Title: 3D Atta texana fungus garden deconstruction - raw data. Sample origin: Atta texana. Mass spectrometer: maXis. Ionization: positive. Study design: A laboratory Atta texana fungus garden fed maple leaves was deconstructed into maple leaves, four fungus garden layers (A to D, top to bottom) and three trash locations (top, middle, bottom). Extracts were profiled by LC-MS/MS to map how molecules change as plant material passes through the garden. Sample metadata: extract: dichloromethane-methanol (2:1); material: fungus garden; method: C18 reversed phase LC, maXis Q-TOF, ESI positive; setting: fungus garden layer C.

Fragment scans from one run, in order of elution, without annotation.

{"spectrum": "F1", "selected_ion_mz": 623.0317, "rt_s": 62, "mz": [289.944,331.955,351.960,353.956,393.970,413.978,415.974,455.988,475.994,477.990,540.006,541.010,558.018,623.033], "rel_int": [7,9,10,5,23,14,12,19,21,33,95,12,34,100]}

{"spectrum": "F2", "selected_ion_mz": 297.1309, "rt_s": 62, "mz": [120.078,143.086,164.093,166.118,168.037,171.119,175.078,176.106,204.091,260.111,262.025,279.116,295.122,297.130], "rel_int": [13,9,8,6,6,7,6,7,6,6,7,9,13,100]}

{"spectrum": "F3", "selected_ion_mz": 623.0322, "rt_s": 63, "mz": [289.943,331.953,351.959,393.970,413.978,415.974,455.988,457.982,475.994,477.989,540.006,541.008,558.016,623.032], "rel_int": [6,9,8,23,12,13,21,6,24,39,96,9,33,100]}

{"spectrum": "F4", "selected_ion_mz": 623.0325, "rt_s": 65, "mz": [289.943,331.955,351.961,393.971,413.977,415.973,455.989,457.983,475.994,477.990,540.007,541.010,558.017,623.033], "rel_int": [6,13,9,20,13,15,21,6,23,40,100,11,33,100]}

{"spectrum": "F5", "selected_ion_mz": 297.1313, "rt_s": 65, "mz": [107.084,120.080,123.044,136.073,151.070,166.050,166.092,175.109,189.094,231.112,263.098,279.115,295.114,297.131], "rel_int": [5,16,5,5,5,5,5,5,5,5,5,12,5,100]}

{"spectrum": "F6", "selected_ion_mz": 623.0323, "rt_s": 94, "mz": [289.944,331.954,351.960,393.970,413.977,415.972,455.989,457.983,475.994,477.989,540.006,541.009,558.016,623.032], "rel_int": [7,13,8,23,16,13,21,7,25,41,100,12,35,93]}

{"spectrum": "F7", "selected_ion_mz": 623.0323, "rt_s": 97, "mz": [289.942,331.954,351.958,393.969,413.976,415.972,455.987,457.982,475.993,477.988,540.005,541.008,558.016,623.031], "rel_int": [7,10,8,24,15,14,20,6,23,38,100,12,32,94]}

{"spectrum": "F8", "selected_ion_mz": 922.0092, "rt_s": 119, "mz": [182.051,233.079,255.124,298.136,299.149,417.162,456.187,520.122,639.240,675.345,676.217,680.126,721.197,922.011], "rel_int": [7,6,10,9,15,6,7,7,7,6,7,6,7,100]}

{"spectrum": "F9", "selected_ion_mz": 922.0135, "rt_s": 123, "mz": [173.097,193.051,197.035,199.177,297.137,299.150,331.091,338.122,370.106,453.952,546.114,620.114,720.056,922.015], "rel_int": [6,7,6,6,10,13,6,6,6,6,6,6,7,100]}

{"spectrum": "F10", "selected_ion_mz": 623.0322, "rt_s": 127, "mz": [289.944,331.953,351.960,393.970,413.976,415.973,455.988,457.982,475.994,477.990,540.006,541.009,558.016,623.032], "rel_int": [7,14,9,24,16,13,23,6,24,41,100,13,36,91]}

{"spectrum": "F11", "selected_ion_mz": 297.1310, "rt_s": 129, "mz": [107.088,119.046,119.088,136.077,151.074,157.097,161.093,165.098,169.099,210.051,279.119,281.137,295.114,297.131], "rel_int": [7,9,11,31,10,11,11,8,7,7,13,11,20,100]}

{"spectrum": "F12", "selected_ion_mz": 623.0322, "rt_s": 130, "mz": [289.943,331.954,351.961,393.971,413.977,415.972,455.988,457.984,475.995,477.990,540.006,541.008,558.017,623.032], "rel_int": [7,11,9,25,15,15,21,8,22,42,100,13,34,95]}

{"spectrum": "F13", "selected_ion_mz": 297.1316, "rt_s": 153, "mz": [105.069,121.095,123.080,149.097,150.056,161.094,189.094,190.086,193.090,217.121,278.128,279.120,295.115,297.131], "rel_int": [11,11,12,16,9,19,12,11,17,18,11,22,66,100]}

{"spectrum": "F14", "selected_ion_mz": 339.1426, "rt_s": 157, "mz": [127.074,151.040,155.078,163.075,190.090,253.104,263.092,281.099,321.139,322.137,323.146,337.126,337.171,339.141], "rel_int": [9,11,10,9,10,9,8,24,15,8,17,12,12,100]}

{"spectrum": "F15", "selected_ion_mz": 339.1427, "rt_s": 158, "mz": [138.087,147.081,163.083,171.116,180.073,192.103,193.089,221.077,221.119,279.151,305.141,321.126,323.144,339.140], "rel_int": [15,19,16,14,17,18,15,19,18,15,14,22,16,100]}

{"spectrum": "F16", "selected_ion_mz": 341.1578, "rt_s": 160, "mz": [105.075,151.039,164.071,165.091,177.090,197.139,199.182,207.098,263.094,323.142,325.156,339.140,339.179,341.156], "rel_int": [13,26,16,21,21,14,21,13,16,16,15,84,41,100]}

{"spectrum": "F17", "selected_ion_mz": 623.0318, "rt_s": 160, "mz": [289.944,331.954,351.961,393.971,413.975,415.973,455.987,457.983,475.994,477.990,540.006,541.007,558.017,623.031], "rel_int": [8,14,8,25,14,15,21,6,21,39,100,11,31,88]}

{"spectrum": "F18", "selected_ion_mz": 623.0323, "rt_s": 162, "mz": [289.943,331.954,351.960,393.971,413.977,415.971,455.987,457.985,475.993,477.989,540.006,541.009,558.017,623.031], "rel_int": [6,13,8,23,15,12,22,6,22,40,100,12,32,100]}

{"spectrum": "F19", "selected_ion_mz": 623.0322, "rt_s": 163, "mz": [289.945,331.954,351.961,393.971,413.977,415.972,455.987,457.982,475.995,477.989,540.006,541.006,558.016,623.032], "rel_int": [6,12,7,22,15,14,19,6,21,37,100,12,31,86]}

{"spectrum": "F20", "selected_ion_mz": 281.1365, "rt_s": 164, "mz": [107.085,120.081,123.082,131.084,133.102,145.104,149.098,161.094,163.078,173.098,187.111,205.120,262.140,281.135], "rel_int": [11,19,13,23,18,14,20,18,12,10,17,13,14,100]}

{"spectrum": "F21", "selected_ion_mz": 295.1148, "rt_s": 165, "mz": [105.069,109.063,135.082,137.061,137.099,149.098,151.076,189.095,191.103,233.112,248.094,276.158,279.123,295.112], "rel_int": [16,20,17,13,14,21,13,12,14,14,13,24,23,100]}

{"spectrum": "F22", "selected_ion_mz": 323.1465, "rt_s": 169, "mz": [109.062,131.087,135.080,157.103,159.114,179.071,187.077,188.107,203.106,305.138,306.167,307.120,321.134,323.145], "rel_int": [22,20,19,17,22,16,18,23,25,17,32,38,19,100]}

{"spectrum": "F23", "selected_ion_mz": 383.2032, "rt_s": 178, "mz": [109.067,137.099,145.099,147.080,153.057,161.096,165.091,175.106,247.135,293.147,321.165,365.190,381.187,383.203], "rel_int": [7,6,8,6,6,9,7,5,6,5,10,16,82,100]}

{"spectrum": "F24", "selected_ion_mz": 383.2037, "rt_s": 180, "mz": [109.066,123.083,135.083,160.121,163.077,177.091,181.087,211.150,223.132,321.160,365.191,381.152,381.189,383.205], "rel_int": [10,9,8,6,6,8,8,5,5,9,19,18,90,100]}

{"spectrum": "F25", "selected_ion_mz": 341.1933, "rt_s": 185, "mz": [107.086,123.080,135.080,137.098,149.095,165.088,185.131,233.115,241.120,277.149,323.178,339.143,339.177,341.193], "rel_int": [9,12,17,10,11,12,12,10,9,10,11,11,77,100]}

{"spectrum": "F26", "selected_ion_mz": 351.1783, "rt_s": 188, "mz": [121.066,131.083,133.102,139.075,147.078,171.118,189.087,201.093,303.198,305.143,333.161,335.144,349.130,351.178], "rel_int": [15,13,13,14,20,12,12,12,11,12,14,19,16,100]}

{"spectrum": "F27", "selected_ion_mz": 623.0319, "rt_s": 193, "mz": [289.943,331.954,351.960,393.970,413.976,415.972,455.988,457.982,475.994,477.989,540.006,541.008,558.016,623.031], "rel_int": [8,12,8,22,17,14,19,7,21,41,100,11,35,83]}

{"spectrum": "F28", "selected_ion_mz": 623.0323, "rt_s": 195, "mz": [289.944,331.953,351.959,393.970,413.978,415.971,455.987,457.984,475.994,477.988,540.006,541.009,558.016,623.032], "rel_int": [9,12,8,22,16,15,20,8,23,42,100,12,36,88]}

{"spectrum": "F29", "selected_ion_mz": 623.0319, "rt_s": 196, "mz": [289.944,331.953,351.961,393.971,413.977,415.973,455.987,457.983,475.994,477.989,540.005,541.008,558.015,623.031], "rel_int": [7,10,8,22,16,13,18,7,23,43,100,14,32,92]}

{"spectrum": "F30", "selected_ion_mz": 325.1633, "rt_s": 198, "mz": [119.086,121.102,123.077,125.060,126.128,145.099,159.118,163.114,165.090,171.120,203.109,323.144,323.182,325.162], "rel_int": [9,10,12,9,9,12,11,14,11,8,9,16,17,100]}

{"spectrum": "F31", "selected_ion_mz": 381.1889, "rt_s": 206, "mz": [107.085,151.115,156.139,157.140,165.092,183.149,184.152,199.110,319.151,363.180,367.227,379.169,381.188], "rel_int": [5,4,76,4,4,100,9,4,4,7,4,24,51]}

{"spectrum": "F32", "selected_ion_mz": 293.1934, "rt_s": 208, "mz": [109.100,135.119,156.136,193.125,194.087,212.097,230.106,231.108,239.107,248.116,249.120,257.116,258.120,275.126], "rel_int": [7,6,8,6,9,13,95,16,7,100,11,33,9,6]}

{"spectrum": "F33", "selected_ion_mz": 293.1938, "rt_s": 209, "mz": [156.136,193.124,194.084,207.090,212.094,230.106,231.108,239.107,248.117,249.120,257.117,258.123,271.135,275.127], "rel_int": [5,5,8,6,18,100,10,5,99,10,37,5,5,10]}

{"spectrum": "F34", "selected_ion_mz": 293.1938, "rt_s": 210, "mz": [95.087,147.079,193.079,207.091,212.096,230.105,231.108,248.117,249.121,257.119,258.123,266.130,271.136,275.127], "rel_int": [5,5,5,7,14,75,6,100,17,24,7,5,7,11]}

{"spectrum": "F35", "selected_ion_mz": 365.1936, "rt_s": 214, "mz": [145.100,147.081,147.117,149.131,156.137,163.073,173.096,177.090,183.142,211.147,215.145,323.186,363.171,365.192], "rel_int": [25,15,16,16,26,18,18,14,17,21,14,21,19,100]}

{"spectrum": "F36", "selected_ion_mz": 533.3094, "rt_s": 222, "mz": [133.105,149.097,177.092,181.086,187.146,199.115,213.129,229.124,263.129,281.152,349.167,515.299,531.295,533.307], "rel_int": [14,17,20,15,15,17,29,20,15,16,15,17,16,100]}

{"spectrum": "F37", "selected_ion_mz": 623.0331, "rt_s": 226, "mz": [289.943,329.960,331.953,351.960,393.972,413.977,415.973,455.987,475.994,477.989,540.006,541.009,558.016,623.031], "rel_int": [7,6,12,8,23,16,14,21,24,43,100,14,35,99]}

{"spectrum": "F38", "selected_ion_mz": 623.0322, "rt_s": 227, "mz": [289.943,331.953,351.959,393.970,413.977,415.972,455.987,457.984,475.993,477.989,540.005,541.008,558.016,623.031], "rel_int": [9,12,10,24,15,17,22,8,26,44,100,12,36,98]}

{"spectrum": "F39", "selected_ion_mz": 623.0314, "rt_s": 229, "mz": [289.944,331.953,351.961,393.971,413.977,415.974,455.987,457.981,475.994,477.988,540.006,541.007,558.017,623.031], "rel_int": [7,13,8,23,15,16,22,6,23,39,100,13,34,83]}

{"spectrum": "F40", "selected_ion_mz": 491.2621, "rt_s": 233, "mz": [123.080,133.103,147.119,149.096,159.079,161.132,187.148,201.132,203.144,205.125,431.242,475.270,489.244,491.258], "rel_int": [19,28,22,23,18,25,23,22,21,22,21,24,27,100]}

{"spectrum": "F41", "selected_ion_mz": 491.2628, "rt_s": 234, "mz": [119.086,131.087,135.081,147.115,149.098,157.101,159.116,161.098,173.132,175.110,489.216,489.251,489.277,491.259], "rel_int": [22,20,21,19,20,21,30,18,17,18,20,25,23,100]}

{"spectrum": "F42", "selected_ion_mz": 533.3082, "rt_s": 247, "mz": [109.067,133.100,147.118,153.089,161.097,163.074,165.090,173.132,177.058,187.113,189.122,205.120,313.175,531.281], "rel_int": [59,55,88,67,82,58,55,74,64,71,65,65,64,100]}

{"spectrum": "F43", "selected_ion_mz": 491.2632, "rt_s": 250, "mz": [107.087,147.119,159.116,161.097,177.129,185.131,187.148,199.150,211.148,215.145,221.121,489.245,489.359,491.260], "rel_int": [15,20,20,16,16,15,25,15,16,20,15,24,16,100]}

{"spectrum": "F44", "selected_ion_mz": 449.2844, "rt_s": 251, "mz": [107.086,133.099,135.117,147.118,163.075,173.094,177.091,187.148,195.138,201.127,215.142,447.192,447.241,449.289], "rel_int": [79,59,76,56,56,66,100,56,59,58,62,56,86,55]}

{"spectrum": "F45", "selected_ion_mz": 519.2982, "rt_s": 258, "mz": [125.096,135.117,147.116,149.099,157.102,165.094,173.135,175.073,175.110,187.150,261.107,457.295,517.282,519.292], "rel_int": [30,32,32,38,33,34,40,37,31,34,28,28,74,100]}

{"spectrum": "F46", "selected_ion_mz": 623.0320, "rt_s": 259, "mz": [289.944,331.954,351.961,393.970,413.977,415.972,455.987,457.982,475.993,477.988,540.006,541.009,558.017,623.031], "rel_int": [8,11,9,21,14,13,20,7,26,41,100,12,32,98]}

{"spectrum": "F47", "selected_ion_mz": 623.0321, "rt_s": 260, "mz": [289.943,331.954,351.961,393.970,413.977,415.971,455.987,457.985,475.993,477.990,540.006,541.010,558.016,623.031], "rel_int": [8,11,7,27,16,17,22,7,25,39,100,10,34,94]}

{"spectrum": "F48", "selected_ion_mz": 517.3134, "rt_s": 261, "mz": [133.102,147.115,151.112,159.120,173.096,175.147,203.142,213.125,219.142,249.147,261.158,501.242,515.261,517.318], "rel_int": [59,31,30,38,37,40,36,31,34,36,34,44,56,100]}

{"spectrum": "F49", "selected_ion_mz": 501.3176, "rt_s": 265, "mz": [133.099,135.080,135.117,173.133,175.112,185.131,187.147,189.127,193.123,225.164,233.116,457.293,485.293,501.317], "rel_int": [100,74,49,50,51,52,64,53,49,51,47,54,53,98]}

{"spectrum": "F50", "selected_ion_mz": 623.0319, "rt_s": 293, "mz": [289.943,331.954,351.959,393.970,413.975,415.973,455.987,457.984,475.993,477.989,540.005,541.009,558.017,623.031], "rel_int": [7,14,9,22,13,15,21,7,23,40,100,13,32,96]}

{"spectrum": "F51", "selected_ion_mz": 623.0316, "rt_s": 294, "mz": [289.943,331.953,351.960,393.971,413.977,415.974,455.987,457.984,475.993,477.989,540.006,541.009,558.017,623.031], "rel_int": [7,10,9,25,16,15,22,7,23,40,100,11,33,90]}

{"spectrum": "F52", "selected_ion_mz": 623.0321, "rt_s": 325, "mz": [240.174,331.955,351.961,393.971,413.978,415.972,455.987,475.992,477.989,540.006,541.010,558.017,562.263,623.033], "rel_int": [14,11,8,20,14,16,21,22,38,100,12,31,18,94]}

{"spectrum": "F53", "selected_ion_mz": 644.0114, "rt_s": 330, "mz": [95.085,123.118,147.118,151.106,199.109,231.133,255.128,277.220,279.117,335.220,567.234,593.284,602.033,644.012], "rel_int": [16,14,15,12,10,10,10,14,10,100,10,9,12,20]}

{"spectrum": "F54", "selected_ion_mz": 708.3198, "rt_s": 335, "mz": [149.059,183.116,266.190,267.194,337.104,408.220,409.059,468.235,528.260,588.276,648.299,649.302,650.309,708.320], "rel_int": [6,5,55,15,20,6,6,5,14,29,59,20,7,100]}

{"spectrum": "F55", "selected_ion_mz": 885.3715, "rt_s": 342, "mz": [139.077,209.131,263.178,297.076,323.200,381.264,384.226,645.293,765.328,766.331,825.344,826.350,827.354,885.372], "rel_int": [5,8,6,5,22,7,6,7,21,9,47,23,8,100]}

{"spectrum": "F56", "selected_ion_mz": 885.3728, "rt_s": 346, "mz": [193.121,217.126,233.112,309.171,323.205,324.201,383.229,646.294,705.316,765.331,766.332,825.347,826.352,885.373], "rel_int": [6,6,7,6,9,10,7,6,10,18,5,28,19,100]}

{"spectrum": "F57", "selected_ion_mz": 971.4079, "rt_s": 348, "mz": [155.077,289.196,332.315,349.221,409.239,481.282,499.319,791.339,851.386,852.378,911.385,912.393,913.395,971.406], "rel_int": [6,7,8,7,7,6,11,9,8,8,41,23,8,100]}

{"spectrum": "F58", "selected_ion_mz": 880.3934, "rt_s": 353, "mz": [184.069,318.220,319.222,378.242,379.248,438.260,521.278,700.318,760.350,761.360,820.375,821.374,822.374,880.392], "rel_int": [4,14,6,7,6,4,4,7,12,9,32,11,3,100]}

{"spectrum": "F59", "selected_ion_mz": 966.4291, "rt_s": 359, "mz": [167.053,289.183,344.239,345.237,404.258,464.270,469.254,495.272,846.382,906.412,907.417,908.414,964.475,966.430], "rel_int": [4,3,8,7,6,6,3,3,7,27,11,5,4,100]}

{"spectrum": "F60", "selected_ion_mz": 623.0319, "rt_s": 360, "mz": [289.943,331.954,351.960,393.971,413.977,415.973,455.988,457.983,475.994,477.989,540.006,541.009,558.016,623.032], "rel_int": [7,12,8,19,14,12,19,7,21,40,100,11,31,83]}

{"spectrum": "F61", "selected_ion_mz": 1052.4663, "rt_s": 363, "mz": [119.086,346.332,370.251,430.271,491.291,550.310,872.400,932.428,933.415,933.464,992.451,993.448,994.471,1052.463], "rel_int": [3,5,3,4,3,3,4,4,5,3,17,8,3,100]}

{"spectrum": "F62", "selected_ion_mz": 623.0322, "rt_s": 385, "mz": [289.942,331.953,351.959,393.971,413.977,415.973,455.988,475.994,477.989,540.005,541.009,558.017,607.253,623.032], "rel_int": [9,13,9,25,15,15,20,22,36,100,11,35,8,87]}

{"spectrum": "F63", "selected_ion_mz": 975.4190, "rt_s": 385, "mz": [223.151,249.154,249.183,413.250,414.259,473.272,497.364,675.306,855.394,856.385,915.392,916.396,917.404,975.416], "rel_int": [5,5,7,8,4,7,4,4,9,7,25,10,7,100]}

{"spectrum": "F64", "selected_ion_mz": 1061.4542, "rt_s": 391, "mz": [107.085,109.102,123.041,131.089,171.115,279.234,429.173,440.274,485.280,581.264,700.424,1001.440,1002.438,1061.449], "rel_int": [9,9,7,12,8,9,10,9,11,9,9,30,23,100]}

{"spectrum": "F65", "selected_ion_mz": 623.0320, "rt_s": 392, "mz": [289.944,331.954,351.960,393.971,413.976,415.972,455.987,457.983,475.993,477.990,540.006,541.008,558.017,623.032], "rel_int": [7,9,8,21,14,13,18,6,22,40,100,12,34,86]}

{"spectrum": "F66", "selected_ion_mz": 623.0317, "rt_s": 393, "mz": [331.953,351.961,353.957,393.970,413.976,415.973,455.987,457.984,475.993,477.989,540.006,541.008,558.018,623.031], "rel_int": [12,9,6,25,17,16,18,7,25,38,100,11,33,84]}

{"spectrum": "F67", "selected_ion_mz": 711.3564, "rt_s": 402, "mz": [155.070,173.097,173.131,189.090,199.113,217.122,218.127,235.134,239.126,277.144,295.155,457.209,539.209,711.357], "rel_int": [14,10,9,15,11,100,16,16,8,14,10,12,11,33]}

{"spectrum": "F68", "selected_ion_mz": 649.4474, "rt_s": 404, "mz": [133.100,144.094,195.065,235.125,249.174,253.200,277.185,421.297,467.374,588.339,591.310,633.385,647.445,649.450], "rel_int": [9,7,10,8,7,8,7,7,8,10,7,7,26,100]}

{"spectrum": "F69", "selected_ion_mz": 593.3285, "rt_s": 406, "mz": [95.086,132.103,147.115,209.152,259.159,262.164,311.250,370.153,437.188,473.297,533.315,552.335,555.374,593.328], "rel_int": [6,10,14,9,8,6,8,7,6,7,7,8,9,100]}

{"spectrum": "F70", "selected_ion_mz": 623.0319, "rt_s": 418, "mz": [331.953,351.958,393.969,413.977,415.973,455.986,457.984,475.992,477.989,540.006,541.007,558.016,607.254,623.032], "rel_int": [11,10,21,16,16,19,7,24,40,100,13,36,15,99]}

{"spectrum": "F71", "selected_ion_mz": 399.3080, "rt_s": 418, "mz": [95.087,137.057,177.092,193.168,199.157,225.159,285.108,286.116,323.241,341.246,366.406,397.189,397.233,399.305], "rel_int": [3,2,2,1,1,1,9,3,2,2,2,2,16,100]}

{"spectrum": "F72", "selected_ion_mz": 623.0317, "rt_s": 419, "mz": [289.946,331.955,351.960,393.971,413.979,415.973,455.987,475.994,477.989,540.007,541.012,558.016,607.256,623.033], "rel_int": [9,12,8,23,15,14,21,23,42,100,11,39,9,90]}

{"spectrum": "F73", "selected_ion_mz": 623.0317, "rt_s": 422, "mz": [331.955,351.961,393.971,413.976,415.972,455.987,475.994,477.989,540.006,541.010,547.255,558.017,606.269,623.033], "rel_int": [10,9,23,16,16,21,24,39,96,13,9,31,22,100]}

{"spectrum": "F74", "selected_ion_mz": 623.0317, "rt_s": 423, "mz": [289.943,331.954,351.962,393.971,413.975,415.970,455.988,457.983,475.995,477.990,540.006,541.008,558.016,623.031], "rel_int": [7,13,9,27,15,15,19,8,23,44,100,10,34,85]}

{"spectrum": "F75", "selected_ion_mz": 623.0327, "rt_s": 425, "mz": [289.945,331.954,351.960,393.970,413.977,415.971,455.988,457.985,475.994,477.991,540.006,541.009,558.017,623.032], "rel_int": [5,9,7,20,11,12,15,6,20,31,93,13,33,100]}

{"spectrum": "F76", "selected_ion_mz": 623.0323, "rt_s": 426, "mz": [331.953,351.961,353.954,393.970,413.978,415.971,455.987,457.983,475.993,477.989,540.006,541.010,558.018,623.031], "rel_int": [9,9,6,21,14,11,19,6,22,37,93,12,31,100]}

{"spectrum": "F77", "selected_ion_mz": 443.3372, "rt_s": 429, "mz": [121.101,123.120,133.099,137.131,145.103,157.100,161.133,163.148,173.096,191.108,214.131,215.177,267.176,443.332], "rel_int": [20,19,26,13,19,17,14,16,26,24,13,14,16,100]}

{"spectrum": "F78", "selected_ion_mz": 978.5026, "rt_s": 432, "mz": [143.083,197.132,275.169,318.222,364.227,424.248,465.299,481.352,858.458,859.455,918.488,976.597,976.648,978.504], "rel_int": [6,6,5,7,8,9,6,6,6,5,14,5,5,100]}

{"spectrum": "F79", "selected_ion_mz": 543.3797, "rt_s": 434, "mz": [117.091,175.131,233.174,313.199,314.200,331.209,371.235,389.252,390.257,447.292,448.294,503.317,505.335,541.340], "rel_int": [46,44,44,26,15,46,37,100,21,83,20,16,62,14]}

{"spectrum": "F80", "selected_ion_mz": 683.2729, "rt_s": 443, "mz": [451.215,465.226,466.237,492.220,503.247,579.260,596.260,597.266,623.249,624.259,625.256,639.275,681.442,683.270], "rel_int": [10,14,11,12,11,11,60,26,31,24,11,11,9,100]}

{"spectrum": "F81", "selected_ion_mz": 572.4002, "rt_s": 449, "mz": [117.090,175.131,233.175,249.141,313.199,331.209,340.211,389.249,400.233,447.289,448.299,505.337,512.366,563.375], "rel_int": [48,48,32,19,29,30,27,100,21,69,24,51,21,34]}

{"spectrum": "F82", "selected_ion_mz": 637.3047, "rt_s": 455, "mz": [479.244,493.255,523.234,537.256,547.229,548.249,551.263,552.275,553.276,561.247,579.266,581.246,607.252,635.285], "rel_int": [10,15,7,14,10,7,13,100,20,10,13,8,13,34]}

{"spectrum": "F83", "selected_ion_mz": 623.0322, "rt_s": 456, "mz": [289.944,331.954,351.959,393.971,413.978,415.973,455.986,475.995,477.990,536.242,540.006,541.010,558.016,623.031], "rel_int": [6,11,10,20,15,17,19,22,37,8,97,13,29,100]}

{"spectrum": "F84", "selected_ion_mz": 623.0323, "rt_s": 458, "mz": [289.944,331.954,351.960,393.970,395.964,413.978,415.972,455.986,475.995,477.989,540.006,541.005,558.017,623.032], "rel_int": [6,16,10,25,6,15,16,22,24,43,100,13,39,95]}

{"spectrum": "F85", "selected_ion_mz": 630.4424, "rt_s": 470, "mz": [117.092,175.133,233.172,308.145,331.208,354.229,389.248,390.253,447.290,448.294,505.336,563.377,564.379,621.418], "rel_int": [31,52,30,28,39,18,65,19,100,34,52,54,18,23]}

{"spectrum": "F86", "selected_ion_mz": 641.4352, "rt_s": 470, "mz": [117.092,175.131,233.174,251.139,363.259,389.252,423.287,447.289,448.294,505.330,563.377,639.275,639.456,641.433], "rel_int": [15,12,13,15,18,24,10,23,8,14,12,12,10,100]}

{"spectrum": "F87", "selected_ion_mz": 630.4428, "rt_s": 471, "mz": [117.092,157.122,175.133,233.175,308.149,313.197,331.210,389.251,447.291,448.292,505.336,563.378,564.382,621.416], "rel_int": [41,21,62,37,23,20,34,92,100,19,60,26,18,28]}

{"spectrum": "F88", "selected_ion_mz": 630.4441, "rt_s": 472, "mz": [117.091,157.126,175.134,191.178,233.171,308.148,313.197,331.208,389.248,447.297,505.335,506.338,563.379,621.414], "rel_int": [67,27,71,18,18,34,42,36,100,70,60,25,49,23]}

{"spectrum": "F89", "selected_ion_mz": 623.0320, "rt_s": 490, "mz": [289.944,331.954,351.962,393.971,413.976,415.973,455.987,457.983,475.993,477.989,540.006,541.009,558.017,623.032], "rel_int": [9,12,8,21,13,14,19,7,21,40,97,14,38,100]}

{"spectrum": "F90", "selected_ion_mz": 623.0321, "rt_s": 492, "mz": [289.943,331.954,351.961,393.972,413.977,415.973,455.987,457.985,475.994,477.989,540.007,541.010,558.017,623.032], "rel_int": [8,14,10,21,13,14,21,7,25,40,99,15,33,100]}

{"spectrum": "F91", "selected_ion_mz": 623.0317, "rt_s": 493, "mz": [289.942,331.956,351.960,353.958,393.971,413.977,415.973,455.988,475.991,477.990,540.006,541.008,558.016,623.032], "rel_int": [8,11,8,5,21,13,12,18,21,37,95,11,30,100]}
